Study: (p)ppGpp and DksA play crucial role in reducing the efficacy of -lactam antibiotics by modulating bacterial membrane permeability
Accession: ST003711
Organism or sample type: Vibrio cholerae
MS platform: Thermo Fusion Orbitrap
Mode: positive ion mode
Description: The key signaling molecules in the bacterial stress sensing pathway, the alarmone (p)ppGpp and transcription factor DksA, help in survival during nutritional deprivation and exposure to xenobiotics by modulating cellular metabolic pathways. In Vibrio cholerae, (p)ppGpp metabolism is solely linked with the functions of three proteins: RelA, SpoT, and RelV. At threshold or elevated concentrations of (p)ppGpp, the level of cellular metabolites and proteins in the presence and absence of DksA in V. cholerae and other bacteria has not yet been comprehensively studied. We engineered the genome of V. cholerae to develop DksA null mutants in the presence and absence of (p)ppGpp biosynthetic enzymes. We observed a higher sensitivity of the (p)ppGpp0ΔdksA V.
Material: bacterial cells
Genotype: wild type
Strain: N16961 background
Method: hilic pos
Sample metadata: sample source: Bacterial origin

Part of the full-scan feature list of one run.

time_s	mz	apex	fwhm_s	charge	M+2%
197	456.603	9.6e3	12	-	-
197	842.638	9.2e3	14	-	-
197	800.779	8.9e3	39	-	-
197	435.645	8.9e3	12	-	-
197	862.531	8.5e3	12	-	-
197	530.535	8.2e3	9	-	-
197	197.873	8.1e3	12	-	-
197	490.548	8.1e3	7	-	-
197	480.280	7.3e3	12	-	-
197	104.992	7.2e3	25	-	-
197	376.678	6.9e3	9	-	-
197	101.071	6.2e3	12	-	-
197	290.269	6.1e3	11	-	-
199	410.623	4.0e4	14	-	-
199	394.649	3.8e4	16	-	-
199	246.243	3.2e4	12	-	-
199	82.053	3.0e4	265	-	-
199	408.626	2.5e4	12	-	-
199	345.738	2.2e4	11	-	-
199	347.736	1.9e4	21	-	-
199	542.514	1.5e4	9	-	-
199	423.665	1.2e4	14	-	-
199	796.784	1.2e4	16	-	-
199	153.139	1.1e4	9	-	-
199	843.599	1.1e4	12	-	-
199	845.596	1.1e4	11	-	-
199	324.711	1.0e4	11	-	-
199	815.717	1.0e4	14	-	-
199	283.225	9.6e3	67	-	-
199	564.338	8.9e3	163	-	-
199	824.666	8.1e3	7	-	-
199	526.540	8.1e3	7	-	-
199	884.496	7.9e3	9	-	-
199	107.070	7.5e3	39	-	-
199	528.538	7.5e3	9	-	-
199	450.611	7.5e3	7	-	-
199	268.831	7.2e3	9	-	-
199	474.574	6.9e3	11	-	-
199	441.637	5.9e3	11	-	-
200	369.348	3.1e4	7	-	-
200	392.652	2.2e4	12	-	-
200	838.643	1.6e4	21	-	-
200	544.511	1.5e4	16	-	-
200	836.646	1.2e4	49	-	-
200	482.559	1.2e4	16	-	-
200	359.229	1.2e4	7	-	-
200	304.743	1.2e4	9	-	-
200	546.509	1.1e4	9	-	-
200	821.708	9.8e3	9	-	-
200	571.531	9.4e3	7	-	-
200	903.429	7.1e3	9	-	-
200	125.071	6.6e3	16	-	-
202	220.118	7.4e4	11	-	-
202	361.139	1.6e4	14	-	-
202	251.139	1.3e4	21	-	-
202	798.782	1.1e4	12	-	-
202	302.233	1.0e4	26	-	-
202	801.739	8.1e3	9	-	-
202	773.858	7.9e3	28	-	-
202	115.088	7.0e3	46	-	-
202	118.065	6.7e3	26	-	-
204	380.131	2.2e4	11	-	-
204	305.269	2.1e4	280	-	-
204	202.011	1.9e4	7	-	-
204	306.264	7.3e3	25	-	-
206	484.254	6.2e4	180	-	-
206	323.039	5.2e4	23	1	-
206	310.045	4.3e4	21	-	-
206	270.085	4.1e4	21	1	-
206	329.026	3.2e4	21	-	-
206	200.165	2.7e4	11	-	-
206	606.769	2.6e4	16	-	-
206	174.128	2.2e4	368	-	-
206	187.126	1.2e4	214	-	-
206	752.637	1.1e4	19	-	-
206	202.005	1.1e4	7	-	-
206	98.060	1.1e4	273	-	-
206	139.075	1.0e4	130	-	-
206	436.254	9.4e3	168	-	-
206	89.060	7.8e3	122	-	-
206	227.175	7.3e3	19	-	-
206	293.175	7.1e3	35	-	-
206	189.052	6.7e3	56	-	-
206	299.054	6.2e3	21	-	-
207	418.932	9.0e4	23	1	73
207	365.003	7.5e4	21	-	-
207	308.041	7.4e4	21	-	-
207	530.839	5.8e4	21	-	-
207	454.909	3.9e4	21	-	-
207	604.771	3.6e4	23	-	-
207	407.996	3.5e4	21	-	-
207	662.730	2.6e4	21	-	-
207	680.701	2.5e4	21	-	-
207	367.000	2.5e4	21	-	-
207	296.210	2.4e4	12	-	-
207	402.958	2.2e4	23	-	-
207	536.165	2.2e4	359	-	-
207	516.862	2.2e4	21	-	-
207	588.798	2.0e4	25	-	-
207	602.774	1.9e4	25	-	-
207	153.041	1.7e4	14	-	-
207	203.086	1.7e4	9	-	-
207	666.725	1.6e4	12	-	-
207	203.081	1.6e4	12	-	-
207	494.862	1.4e4	21	-	-
207	392.022	1.4e4	19	-	-
207	218.154	1.3e4	14	-	-
207	334.176	1.2e4	32	-	-
207	608.766	1.2e4	18	-	-
207	99.081	1.2e4	195	-	-
207	413.217	1.2e4	58	-	-
207	534.834	9.7e3	12	-	-
207	111.067	9.3e3	88	-	-
207	682.699	9.2e3	19	-	-
207	458.904	9.0e3	16	-	-
207	139.070	8.8e3	168	-	-
207	337.314	7.8e3	104	-	-
207	124.059	7.8e3	19	-	-
207	124.083	7.7e3	35	-	-
207	738.660	7.7e3	19	-	-
207	113.060	7.3e3	10	-	-
207	179.064	7.1e3	23	-	-
207	248.186	7.0e3	85	-	-
207	648.753	6.8e3	21	-	-
207	539.887	6.8e3	18	-	-
207	127.087	5.9e3	39	-	-
209	138.043	6.4e4	19	-	-
209	202.216	5.9e4	10	-	-
209	649.057	4.7e4	18	-	-
209	528.842	4.6e4	23	-	-
209	202.012	4.4e4	7	3	-
209	514.865	4.0e4	21	-	-
209	292.073	3.6e4	21	-	-
209	367.238	3.4e4	163	1	-
209	680.480	3.0e4	152	-	-
209	202.350	3.0e4	9	-	-
209	532.836	2.8e4	21	-	-
209	343.332	2.8e4	9	-	-
209	707.016	2.5e4	16	-	-
209	202.210	2.4e4	10	-	-
209	651.055	2.3e4	18	-	-
209	586.800	2.1e4	19	-	-
209	202.150	1.8e4	10	-	-
209	796.922	1.8e4	18	-	-
209	440.932	1.6e4	19	-	-
209	633.083	1.5e4	16	-	-
209	726.985	1.3e4	14	-	-
209	284.099	1.3e4	18	-	-
209	660.733	1.3e4	21	-	-
209	124.087	1.2e4	211	-	-
209	224.078	1.2e4	16	-	-
209	754.634	1.2e4	21	-	-
209	828.566	1.1e4	16	-	-
209	390.162	1.1e4	23	-	-
209	306.243	9.5e3	147	-	-
209	800.917	9.0e3	16	-	-
209	502.244	9.0e3	172	-	-
209	85.065	8.7e3	10	-	-
209	814.590	8.6e3	18	-	-
209	812.592	8.1e3	21	-	-
209	205.086	8.0e3	33	-	-
209	617.195	7.9e3	10	-	-
209	496.894	7.2e3	16	-	-
209	664.491	6.5e3	30	-	-
209	96.044	6.3e3	16	-	-
211	722.990	4.4e4	18	1	99
211	202.147	3.3e4	10	-	-
211	456.906	3.1e4	19	-	-
211	559.151	3.0e4	19	-	-
211	385.342	2.9e4	10	-	-
211	175.002	2.6e4	21	-	-
211	709.013	2.1e4	18	-	-
211	664.727	2.0e4	23	-	-
211	202.946	2.0e4	16	-	-
211	322.055	1.9e4	23	-	-
211	242.139	1.8e4	28	-	-
211	201.419	1.8e4	16	-	-
211	404.143	1.7e4	19	-	-
211	266.088	1.5e4	18	-	-
211	590.795	1.4e4	21	-	-
211	325.126	1.4e4	16	-	-
211	555.861	1.2e4	21	-	-
211	758.222	1.2e4	32	-	-
211	429.977	1.2e4	21	-	-
211	404.956	1.1e4	18	-	-
211	452.322	1.1e4	175	-	-
211	498.891	1.1e4	19	-	-
211	422.928	9.8e3	19	-	-
211	384.972	9.8e3	19	-	-
211	780.948	9.4e3	12	-	-
211	573.109	8.2e3	12	-	-
211	646.756	8.2e3	21	-	-
211	874.849	8.2e3	12	-	-
211	226.180	7.8e3	46	-	-
211	173.092	6.1e3	19	-	-
213	314.146	5.1e4	18	-	-
213	445.951	4.0e4	21	1	26
213	512.868	3.3e4	23	-	-
213	678.704	2.8e4	21	-	-
213	446.239	2.2e4	163	-	-
